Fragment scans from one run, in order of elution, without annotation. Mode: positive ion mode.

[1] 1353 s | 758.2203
[147.0655, 27]; [149.0447, 42]; [207.0319, 13]; [221.0842, 42]; [225.0429, 17]; [239.0947, 9]; [266.9991, 7]; [281.0509, 100]; [285.0095, 7]; [299.0616, 38]; [326.9662, 13]; [341.0173, 67]; [344.9769, 9]; [355.0699, 36]; [359.0284, 31]; [400.9819, 4]; [415.0366, 47]; [429.0882, 12]; [475.0028, 6]; [503.1069, 3]

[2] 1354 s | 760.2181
[147.0656, 32]; [149.0448, 56]; [207.0324, 15]; [221.0843, 51]; [222.0849, 14]; [223.0802, 12]; [225.0430, 21]; [281.0511, 100]; [282.0515, 41]; [283.0483, 37]; [299.0618, 41]; [300.0622, 17]; [301.0589, 17]; [326.9649, 10]; [341.0176, 59]; [342.0181, 35]; [343.0156, 38]; [355.0700, 32]; [356.0706, 18]; [357.0676, 21]; [359.0284, 25]; [360.0290, 15]; [361.0259, 16]; [415.0367, 29]; [416.0373, 23]; [417.0352, 33]; [429.0886, 9]; [431.0861, 11]

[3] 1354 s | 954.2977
[163.0606, 5]; [207.0686, 5]; [223.0638, 5]; [237.0791, 100]; [238.0797, 26]; [239.0757, 17]; [311.0980, 5]

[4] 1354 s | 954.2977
[237.0954, 11]; [238.1029, 3]; [683.2927, 5]; [904.4100, 20]; [905.3035, 100]

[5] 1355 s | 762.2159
[147.0655, 45]; [149.0447, 79]; [207.0320, 19]; [221.0842, 61]; [222.0848, 30]; [223.0807, 25]; [225.0429, 24]; [281.0509, 100]; [282.0513, 82]; [283.0481, 79]; [284.0489, 31]; [299.0615, 43]; [300.0617, 32]; [301.0589, 32]; [341.0173, 49]; [342.0178, 59]; [343.0154, 67]; [344.0154, 33]; [355.0698, 25]; [356.0704, 30]; [357.0675, 38]; [359.0292, 23]; [360.0288, 26]; [361.0255, 28]; [415.0366, 21]; [416.0366, 33]; [417.0348, 51]; [418.0345, 33]

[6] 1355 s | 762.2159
[281.0817, 78]; [282.0873, 64]; [283.0651, 84]; [284.0532, 29]; [285.0571, 11]; [298.9760, 13]; [300.0482, 13]; [301.0608, 14]; [341.0299, 9]; [342.0317, 10]; [343.0322, 17]; [344.0887, 8]; [355.0916, 7]; [356.0872, 12]; [357.1075, 15]; [358.0879, 8]; [417.1585, 9]; [429.1520, 19]; [430.1172, 35]; [431.1102, 58]; [432.0832, 41]; [433.0866, 17]; [503.1355, 18]; [504.1681, 52]; [505.1489, 100]; [506.1186, 95]; [507.1143, 50]; [744.1662, 11]

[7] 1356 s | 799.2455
[183.9561, 100]; [739.5793, 12]; [781.1268, 5]; [781.8055, 25]

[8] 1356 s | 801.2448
[184.0114, 100]; [184.9781, 15]; [782.7112, 27]

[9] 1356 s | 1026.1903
[147.0656, 51]; [149.0448, 91]; [221.0845, 77]; [222.0855, 16]; [225.0436, 18]; [239.0952, 12]; [281.0513, 26]; [299.0610, 14]; [326.9660, 14]; [341.0170, 24]; [359.0285, 11]; [400.9838, 40]; [401.9860, 17]; [460.9527, 33]; [461.9512, 19]; [534.9698, 36]; [535.9709, 30]; [594.9369, 50]; [595.9377, 36]; [608.9891, 14]; [654.9039, 30]; [655.9047, 35]; [668.9567, 14]; [669.9578, 14]; [728.9226, 79]; [729.9233, 100]; [742.9748, 14]; [743.9727, 27]

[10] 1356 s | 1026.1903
[905.1096, 12]; [906.0754, 26]; [993.1567, 31]; [994.1334, 100]; [1009.2269, 8]; [1010.1487, 15]

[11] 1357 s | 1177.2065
[745.1996, 4]; [953.1334, 6]; [967.1797, 14]; [1040.1714, 7]; [1041.1373, 34]; [1055.2006, 16]; [1071.1296, 7]; [1129.0275, 41]; [1143.1295, 100]; [1145.2637, 9]; [1161.2373, 9]

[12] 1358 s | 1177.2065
[952.0244, 9]; [965.3048, 4]; [966.0237, 10]; [1039.1141, 8]; [1040.1293, 44]; [1054.1260, 13]; [1070.1508, 14]; [1127.4929, 14]; [1128.1127, 33]; [1142.1121, 100]; [1143.8817, 12]; [1160.0493, 6]

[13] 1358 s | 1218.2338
[617.7051, 13]; [622.2639, 5]; [774.6769, 19]; [800.4412, 7]; [819.1630, 100]; [821.4485, 8]; [1086.7932, 22]; [1100.5558, 32]; [1107.0593, 7]; [1108.1636, 14]; [1130.9695, 9]; [1183.9166, 5]; [1200.9790, 16]

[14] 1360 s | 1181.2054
[970.1685, 9]; [1042.1713, 3]; [1043.1458, 10]; [1044.0319, 41]; [1057.1780, 3]; [1058.1014, 8]; [1072.2333, 3]; [1073.3195, 4]; [1074.1753, 9]; [1131.0129, 4]; [1132.0929, 39]; [1146.0944, 100]; [1146.8854, 4]; [1148.1140, 14]; [1162.7856, 3]; [1163.9907, 9]

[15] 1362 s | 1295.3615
[281.0977, 9]; [307.1036, 3]; [325.0405, 3]; [327.0634, 4]; [341.0361, 29]; [355.0271, 19]; [357.1365, 7]; [371.2356, 9]; [415.0216, 4]; [429.1541, 27]; [430.1230, 11]; [431.1118, 14]; [446.7315, 4]; [503.1890, 8]; [503.9973, 13]; [505.1975, 12]; [520.2908, 4]; [577.5969, 4]; [940.0983, 5]; [1022.9745, 5]; [1043.0729, 5]; [1208.1171, 6]; [1243.9065, 9]; [1245.5521, 4]; [1259.7554, 14]; [1261.1018, 100]; [1261.7263, 7]; [1264.6753, 6]

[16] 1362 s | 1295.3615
[281.0926, 10]; [282.1183, 8]; [295.1230, 8]; [299.1600, 6]; [326.8877, 6]; [340.9032, 21]; [342.0145, 12]; [355.1106, 86]; [356.1524, 31]; [358.9695, 9]; [369.0734, 6]; [371.2144, 11]; [372.1219, 10]; [429.1454, 61]; [430.1813, 22]; [445.2533, 10]; [445.9871, 6]; [503.0963, 33]; [504.1184, 31]; [799.2411, 6]; [864.9366, 12]; [869.6948, 7]; [1206.9443, 9]; [1243.6296, 21]; [1258.9386, 36]; [1259.7412, 62]; [1260.3475, 100]; [1277.7272, 10]

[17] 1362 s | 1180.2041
[881.0037, 4]; [954.1701, 3]; [955.0896, 7]; [968.1302, 6]; [969.1187, 14]; [1040.8540, 5]; [1042.1577, 10]; [1043.0287, 33]; [1056.2888, 7]; [1057.1882, 19]; [1058.9987, 6]; [1072.0265, 3]; [1073.0986, 12]; [1131.1132, 56]; [1145.0360, 100]; [1147.0574, 23]; [1163.1635, 25]

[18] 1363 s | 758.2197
[147.0654, 26]; [149.0446, 39]; [207.0323, 11]; [221.0840, 43]; [225.0426, 17]; [239.0947, 8]; [266.9987, 7]; [281.0508, 100]; [285.0092, 7]; [299.0613, 40]; [326.9653, 12]; [341.0172, 69]; [344.9760, 9]; [355.0697, 36]; [359.0280, 30]; [400.9843, 5]; [415.0363, 47]; [429.0875, 15]; [475.0024, 5]

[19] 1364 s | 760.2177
[147.0653, 36]; [149.0446, 57]; [184.0732, 9]; [207.0320, 16]; [221.0839, 55]; [222.0846, 15]; [225.0426, 25]; [239.0949, 11]; [281.0506, 100]; [282.0512, 48]; [283.0479, 28]; [299.0611, 41]; [300.0613, 22]; [301.0584, 15]; [326.9649, 11]; [341.0169, 59]; [342.0177, 32]; [343.0150, 31]; [355.0695, 32]; [356.0699, 20]; [357.0674, 16]; [359.0280, 24]; [360.0287, 15]; [361.0253, 12]; [415.0360, 31]; [416.0365, 29]; [417.0342, 29]; [430.0888, 9]

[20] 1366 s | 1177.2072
[953.1892, 4]; [967.0706, 14]; [1040.8943, 48]; [1054.3298, 4]; [1055.1725, 16]; [1056.9568, 4]; [1071.0769, 29]; [1129.0449, 79]; [1142.5027, 4]; [1143.1733, 43]; [1145.0181, 19]; [1146.4818, 4]; [1161.0031, 100]

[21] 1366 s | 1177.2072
[952.0347, 3]; [965.0121, 4]; [966.0959, 13]; [979.7463, 4]; [1039.1825, 9]; [1040.0227, 49]; [1053.9886, 21]; [1069.8885, 36]; [1127.4221, 16]; [1128.0328, 68]; [1141.9924, 65]; [1143.6078, 25]; [1144.2262, 30]; [1160.0746, 100]

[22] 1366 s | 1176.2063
[877.1282, 7]; [905.2316, 4]; [951.1044, 9]; [965.1058, 16]; [1039.0793, 65]; [1053.2395, 28]; [1069.0807, 30]; [1088.1997, 4]; [1126.6049, 15]; [1127.2823, 54]; [1140.5928, 15]; [1141.2421, 67]; [1142.5145, 9]; [1143.2584, 26]; [1158.5686, 36]; [1159.2588, 100]; [1160.0706, 5]

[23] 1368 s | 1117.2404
[299.7389, 8]; [482.1748, 4]; [613.0983, 11]; [613.7204, 4]; [630.7528, 13]; [631.7972, 32]; [697.2821, 4]; [773.1140, 5]; [819.2736, 9]; [893.2234, 9]; [906.4903, 23]; [907.2054, 19]; [955.8380, 19]; [981.1621, 45]; [982.0056, 6]; [992.9108, 7]; [994.9858, 94]; [1009.2011, 6]; [1011.2572, 10]; [1030.2999, 5]; [1068.9729, 100]; [1075.9908, 5]; [1077.0165, 6]; [1083.1345, 41]; [1085.0643, 55]; [1095.7135, 8]; [1100.3099, 28]; [1101.3599, 54]

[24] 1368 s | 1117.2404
[262.2502, 7]; [295.1835, 6]; [340.8303, 7]; [606.7993, 4]; [612.5034, 20]; [630.5897, 22]; [792.7032, 13]; [817.0914, 6]; [817.9811, 8]; [891.6957, 5]; [894.7172, 5]; [906.1252, 26]; [954.9716, 6]; [980.1234, 40]; [993.4346, 24]; [994.1621, 100]; [1010.1113, 19]; [1028.9088, 12]; [1036.3915, 6]; [1068.1071, 84]; [1068.8188, 6]; [1075.8386, 8]; [1077.0524, 7]; [1081.3174, 6]; [1082.0690, 37]; [1084.0544, 21]; [1098.8373, 8]; [1100.0844, 41]

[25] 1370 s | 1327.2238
[596.0889, 3]; [924.7778, 3]; [1013.0004, 4]; [1027.1819, 7]; [1100.1677, 6]; [1100.9832, 29]; [1114.1613, 9]; [1115.1814, 19]; [1116.2512, 4]; [1130.4257, 3]; [1131.0773, 6]; [1174.9423, 6]; [1188.3458, 27]; [1189.0950, 64]; [1202.1194, 5]; [1203.0868, 52]; [1204.3540, 6]; [1205.1306, 30]; [1220.9689, 36]; [1243.0354, 3]; [1275.4539, 3]; [1277.1177, 100]; [1278.0170, 3]; [1291.9044, 6]; [1293.1981, 74]; [1310.3866, 3]

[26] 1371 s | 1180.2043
[416.1884, 5]; [489.0355, 8]; [598.2032, 4]; [777.5589, 5]; [820.9747, 4]; [846.6423, 5]; [852.8087, 5]; [923.8113, 5]; [954.1873, 11]; [967.0599, 7]; [968.2768, 4]; [969.0599, 8]; [1040.9955, 4]; [1042.1921, 8]; [1042.9867, 28]; [1046.6289, 5]; [1057.1481, 35]; [1072.8907, 26]; [1077.1725, 6]; [1088.7911, 13]; [1121.6348, 7]; [1131.1177, 73]; [1136.2151, 5]; [1145.1272, 46]; [1147.1289, 42]; [1163.1406, 100]; [1164.3727, 4]; [1165.5950, 7]

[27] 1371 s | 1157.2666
[740.9940, 11]; [741.6580, 11]; [750.8499, 13]; [809.7406, 28]; [817.5599, 10]; [818.3947, 7]; [823.8614, 15]; [824.7047, 11]; [836.7507, 8]; [837.8918, 19]; [936.2549, 11]; [980.2645, 18]; [981.0712, 16]; [996.0693, 76]; [996.8890, 100]; [1026.7280, 15]; [1033.4326, 15]; [1054.3190, 13]; [1070.0907, 18]; [1073.0253, 17]; [1080.7054, 8]; [1099.7418, 7]; [1108.6750, 7]; [1114.6055, 11]; [1122.3563, 10]; [1139.4811, 29]; [1141.1725, 32]; [1144.1881, 11]

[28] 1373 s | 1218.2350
[573.2502, 70]; [775.9174, 36]; [809.8448, 14]; [815.1016, 32]; [816.6532, 35]; [847.1406, 26]; [873.8386, 35]; [911.6293, 49]; [1003.8309, 20]; [1042.2817, 36]; [1056.5571, 38]; [1113.7163, 33]; [1130.3530, 80]; [1131.0750, 30]; [1132.6969, 20]; [1144.0356, 48]; [1160.0048, 100]; [1183.2542, 44]; [1189.6709, 48]; [1207.7491, 31]

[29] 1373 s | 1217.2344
[296.9569, 13]; [402.1066, 32]; [419.1420, 13]; [475.0459, 11]; [612.5493, 27]; [685.0311, 17]; [694.5430, 10]; [737.1857, 39]; [750.7658, 32]; [777.7619, 10]; [818.1208, 10]; [822.8236, 14]; [893.1176, 48]; [913.4094, 13]; [936.4767, 20]; [967.1274, 43]; [999.5076, 21]; [1040.2819, 25]; [1041.1270, 30]; [1054.0902, 14]; [1054.9781, 63]; [1129.1317, 100]; [1141.0217, 20]; [1157.1512, 78]; [1158.7227, 51]; [1168.1274, 12]; [1178.6355, 27]; [1181.3711, 11]

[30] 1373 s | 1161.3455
[269.1130, 13]; [281.2459, 7]; [327.0792, 9]; [341.0361, 16]; [342.1942, 14]; [355.1707, 31]; [356.1753, 20]; [356.9727, 8]; [371.1906, 7]; [429.1194, 41]; [430.1340, 30]; [431.0647, 28]; [445.2463, 8]; [504.1114, 12]; [505.2639, 6]; [521.2375, 5]; [652.0244, 8]; [898.7120, 5]; [905.2880, 6]; [1072.2634, 5]; [1074.0852, 6]; [1097.3115, 6]; [1102.3179, 7]; [1112.4462, 42]; [1113.3026, 100]; [1127.2759, 42]; [1138.8813, 6]; [1144.3013, 11]

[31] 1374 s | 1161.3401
[253.1090, 6]; [267.2028, 4]; [341.1121, 10]; [342.3659, 6]; [355.1771, 29]; [356.1239, 19]; [372.1512, 4]; [373.1779, 11]; [429.1068, 44]; [430.1080, 21]; [432.7752, 7]; [446.1295, 6]; [503.2015, 20]; [504.0892, 26]; [577.8600, 4]; [651.3745, 5]; [755.5761, 7]; [803.8843, 4]; [810.5569, 7]; [814.1942, 5]; [874.1535, 5]; [975.6372, 6]; [1100.7345, 5]; [1111.8281, 100]; [1112.5115, 39]; [1124.5870, 5]; [1126.3137, 61]; [1134.6283, 8]

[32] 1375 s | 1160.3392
[237.1776, 8]; [281.0591, 14]; [296.8335, 6]; [341.0736, 8]; [355.1488, 64]; [369.1400, 4]; [371.0708, 8]; [429.1150, 100]; [445.1508, 10]; [503.1882, 22]; [577.2379, 15]; [651.1033, 19]; [700.1367, 4]; [1001.1066, 4]; [1110.1948, 47]; [1111.3552, 92]; [1125.2700, 52]; [1127.0460, 4]; [1128.2531, 8]

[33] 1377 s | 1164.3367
[237.0192, 9]; [268.0779, 17]; [280.9609, 4]; [283.1716, 4]; [286.9846, 4]; [341.2598, 3]; [343.0118, 10]; [355.1274, 31]; [357.0192, 12]; [359.0716, 6]; [373.0568, 11]; [429.9671, 18]; [430.9965, 18]; [432.3966, 6]; [445.0917, 5]; [446.8672, 4]; [503.2261, 14]; [505.3179, 7]; [506.4034, 7]; [685.4154, 7]; [994.2715, 8]; [1057.1458, 9]; [1112.6700, 4]; [1115.1139, 100]; [1129.0835, 19]; [1129.7161, 4]; [1131.4612, 7]; [1150.3939, 8]

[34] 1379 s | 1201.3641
[604.3696, 3]; [623.0813, 14]; [785.4952, 10]; [812.5422, 3]; [876.2680, 9]; [905.1340, 14]; [947.1672, 13]; [979.1407, 15]; [1039.2025, 5]; [1051.0166, 10]; [1082.5568, 7]; [1111.8477, 12]; [1113.1954, 100]; [1148.2633, 5]; [1149.0797, 12]; [1152.7340, 5]; [1162.5023, 4]; [1165.0287, 8]; [1171.0365, 6]; [1183.0968, 24]; [1184.1284, 13]; [1185.2385, 18]

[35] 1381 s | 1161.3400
[341.0523, 45]; [342.1724, 7]; [355.1862, 17]; [417.0376, 4]; [418.2664, 15]; [429.1590, 77]; [430.2624, 33]; [431.2453, 12]; [432.0950, 12]; [448.3323, 18]; [503.1190, 6]; [504.2599, 7]; [506.0921, 5]; [521.6424, 28]; [522.3409, 5]; [610.9556, 7]; [652.3464, 9]; [809.1083, 11]; [813.7498, 13]; [876.3271, 19]; [892.2523, 9]; [924.6388, 11]; [1074.9789, 9]; [1113.0568, 23]; [1114.3004, 100]; [1128.2515, 52]; [1130.2455, 6]; [1134.9231, 7]

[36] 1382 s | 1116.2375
[474.9835, 3]; [758.0159, 4]; [866.8978, 4]; [892.1622, 12]; [893.7980, 7]; [906.1912, 12]; [920.2759, 6]; [954.9744, 5]; [980.1921, 26]; [992.7303, 6]; [994.0808, 48]; [1009.7084, 22]; [1010.3142, 80]; [1027.1956, 4]; [1028.5405, 11]; [1029.2003, 12]; [1067.1595, 5]; [1068.2584, 55]; [1075.2378, 5]; [1076.0078, 7]; [1076.6345, 4]; [1082.2135, 100]; [1084.2092, 31]; [1099.2793, 8]; [1100.2632, 23]

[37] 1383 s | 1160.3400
[281.0634, 15]; [282.2381, 15]; [285.1129, 11]; [341.9554, 24]; [356.1319, 21]; [397.8835, 16]; [429.0804, 22]; [430.0101, 40]; [503.3187, 19]; [595.9304, 22]; [759.4533, 32]; [810.6243, 19]; [888.7678, 21]; [938.9451, 55]; [984.6956, 12]; [1048.7921, 14]; [1057.0085, 13]; [1061.1754, 31]; [1072.9652, 100]; [1093.9807, 20]; [1112.2605, 87]; [1118.9244, 15]; [1124.3135, 53]; [1126.0010, 34]; [1127.6085, 28]; [1135.6263, 25]; [1142.9296, 22]; [1153.5121, 14]

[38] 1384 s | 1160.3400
[266.9835, 20]; [340.9240, 12]; [355.0412, 28]; [429.0286, 59]; [503.0732, 41]; [637.5394, 17]; [649.5201, 17]; [777.5076, 21]; [803.8329, 13]; [808.5932, 28]; [817.5100, 29]; [864.1116, 18]; [885.7601, 14]; [938.0316, 60]; [981.7949, 15]; [998.1065, 13]; [1039.0277, 18]; [1047.8528, 15]; [1055.6592, 18]; [1071.8588, 100]; [1100.8776, 14]; [1101.7949, 13]; [1110.8007, 20]; [1111.6084, 26]; [1127.1757, 33]; [1127.9894, 27]; [1144.1038, 17]; [1146.6093, 14]

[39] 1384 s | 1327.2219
[1027.2489, 5]; [1099.2809, 4]; [1100.9977, 10]; [1115.1692, 14]; [1175.1598, 7]; [1187.2687, 3]; [1188.3469, 15]; [1189.2244, 53]; [1203.1608, 10]; [1204.3724, 11]; [1205.1915, 30]; [1220.3912, 4]; [1221.1216, 19]; [1277.0751, 100]; [1292.5481, 12]; [1293.2622, 44]

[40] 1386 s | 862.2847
[207.0464, 8]; [237.0843, 100]; [311.0637, 14]; [355.0942, 9]; [371.0946, 10]; [385.1010, 6]; [429.0861, 5]; [445.1106, 7]; [459.1036, 6]; [533.1468, 5]; [607.1983, 5]; [681.1652, 4]; [802.7096, 14]; [803.6992, 6]

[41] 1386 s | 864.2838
[184.0732, 4]; [207.0688, 3]; [223.0642, 3]; [237.0793, 100]; [238.0800, 26]; [239.0759, 23]; [311.0980, 5]

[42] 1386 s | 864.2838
[207.0257, 8]; [223.0521, 4]; [237.0828, 100]; [238.0771, 28]; [239.0620, 31]; [311.0840, 12]; [312.1127, 5]; [313.1435, 6]; [355.0258, 6]; [356.1495, 4]; [357.0374, 4]; [371.0815, 7]; [372.1497, 4]; [373.1100, 5]; [385.0881, 4]; [445.1717, 3]; [447.1875, 4]; [461.2385, 4]; [535.1757, 3]; [609.1956, 5]; [683.2801, 4]; [804.8037, 5]; [832.3289, 3]

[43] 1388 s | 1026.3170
[237.1105, 12]; [681.2217, 3]; [755.1914, 7]; [976.4006, 14]; [977.3052, 100]; [978.0394, 7]

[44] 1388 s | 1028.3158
[163.0603, 5]; [207.0687, 6]; [223.0636, 6]; [237.0792, 100]; [238.0799, 26]; [239.0759, 18]; [311.0980, 6]

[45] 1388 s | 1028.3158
[237.0776, 13]; [238.0552, 4]; [756.1730, 4]; [757.1790, 4]; [978.2488, 88]; [979.1880, 100]

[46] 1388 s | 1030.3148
[163.0605, 5]; [207.0688, 6]; [223.0639, 7]; [237.0793, 100]; [238.0800, 44]; [239.0762, 45]; [240.0768, 8]; [311.0980, 5]; [312.0989, 3]; [313.0952, 4]

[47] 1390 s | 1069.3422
[722.2104, 22]; [819.0400, 7]; [829.6138, 8]; [956.8877, 4]; [957.8546, 31]; [1012.6468, 100]; [1013.7137, 44]; [1014.7966, 15]; [1018.2803, 28]; [1025.6718, 6]; [1036.1519, 9]; [1042.7281, 11]; [1051.5704, 32]; [1053.1278, 6]

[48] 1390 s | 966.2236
[147.0654, 37]; [149.0446, 60]; [167.0549, 4]; [207.0322, 14]; [221.0841, 76]; [225.0428, 19]; [239.0947, 14]; [266.9989, 5]; [281.0508, 27]; [285.0096, 5]; [299.0613, 11]; [311.2942, 8]; [312.2970, 4]; [326.9659, 6]; [341.0175, 13]; [344.9763, 4]; [355.0697, 9]; [359.0276, 6]; [400.9841, 22]; [415.0364, 7]; [418.9937, 4]; [460.9509, 35]; [475.0031, 10]; [534.9694, 47]; [594.9360, 60]; [608.9879, 8]; [668.9553, 100]; [683.0089, 4]

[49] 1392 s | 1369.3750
[295.0404, 5]; [326.0273, 6]; [327.0295, 4]; [341.0980, 17]; [342.0709, 7]; [355.1435, 44]; [355.9969, 16]; [357.1137, 3]; [371.3232, 3]; [414.9589, 6]; [429.0992, 24]; [430.2210, 15]; [431.1483, 11]; [445.1942, 8]; [503.1167, 15]; [504.1796, 5]; [505.1928, 7]; [645.4330, 3]; [965.3917, 3]; [1103.1112, 4]; [1193.0192, 3]; [1250.2042, 6]; [1319.1426, 12]; [1333.0806, 9]; [1334.3105, 30]; [1335.3618, 100]; [1337.2797, 8]

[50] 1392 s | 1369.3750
[281.1254, 6]; [325.1042, 3]; [340.9618, 8]; [355.0876, 31]; [356.1237, 5]; [415.9877, 6]; [429.0907, 28]; [430.0637, 12]; [445.0678, 5]; [446.1235, 4]; [503.2028, 10]; [504.1656, 9]; [504.7991, 4]; [577.1289, 8]; [816.6433, 6]; [836.0570, 4]; [1095.7390, 3]; [1100.6472, 3]; [1112.3624, 3]; [1295.9359, 3]; [1309.1598, 4]; [1317.9767, 5]; [1331.0648, 4]; [1332.5609, 11]; [1334.0807, 100]; [1352.4761, 4]

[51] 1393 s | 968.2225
[147.0654, 51]; [149.0447, 77]; [150.0444, 8]; [167.0551, 10]; [207.0328, 13]; [221.0840, 72]; [222.0851, 16]; [223.0811, 15]; [225.0420, 15]; [239.0944, 14]; [281.0509, 25]; [282.0509, 7]; [299.0617, 11]; [341.0167, 12]; [400.9842, 14]; [402.9801, 9]; [460.9513, 18]; [461.9539, 11]; [462.9501, 21]; [534.9670, 17]; [535.9721, 20]; [536.9675, 30]; [594.9345, 24]; [595.9374, 20]; [596.9347, 47]; [668.9595, 17]; [669.9554, 37]; [670.9541, 100]

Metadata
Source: Homo sapiens
Sample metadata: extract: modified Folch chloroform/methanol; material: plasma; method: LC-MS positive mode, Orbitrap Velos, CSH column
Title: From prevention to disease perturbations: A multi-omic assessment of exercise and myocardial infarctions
